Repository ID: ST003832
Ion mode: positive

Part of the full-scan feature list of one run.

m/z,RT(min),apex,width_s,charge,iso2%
229.998,2.99,1.0e5,16,-,-
572.162,2.99,9.2e4,16,-,-
414.068,2.99,8.7e4,37,-,-
714.961,2.99,8.5e4,15,-,-
369.102,2.99,8.0e4,12,-,-
284.294,2.99,7.6e4,16,-,-
256.102,2.99,7.6e4,39,-,-
130.050,2.99,7.5e4,33,-,-
324.845,3.02,4.5e5,18,-,-
198.076,3.02,3.4e5,21,-,-
322.847,3.02,3.3e5,16,-,-
246.097,3.02,3.1e5,36,-,-
192.888,3.02,2.9e5,22,-,-
170.118,3.02,2.5e5,25,-,-
252.939,3.02,2.4e5,21,-,-
184.108,3.02,2.3e5,21,-,-
367.134,3.02,2.0e5,33,-,-
246.170,3.02,1.9e5,25,-,-
277.218,3.02,1.9e5,34,-,-
216.050,3.02,1.8e5,31,-,-
189.087,3.02,1.4e5,42,-,-
248.113,3.02,1.3e5,30,-,-
164.007,3.02,1.2e5,34,-,-
629.183,3.02,1.2e5,21,-,-
473.139,3.02,9.2e4,72,-,-
260.076,3.02,8.2e4,37,-,-
131.962,3.02,7.0e4,9,-,-
91.054,3.02,6.0e4,9,-,-
103.955,3.04,5.0e5,33,-,-
264.107,3.04,3.1e5,40,-,-
172.060,3.04,8.8e4,15,-,-
368.118,3.04,7.3e4,13,-,-
470.166,3.04,6.3e4,12,-,-
236.113,3.07,1.7e5,25,-,-
474.090,3.09,4.8e5,82,-,-
597.158,3.09,8.8e4,22,-,-
250.092,3.09,8.4e4,13,-,-
246.060,3.12,1.9e5,24,-,-
105.954,3.12,1.9e5,31,-,-
711.186,3.12,1.6e5,27,-,-
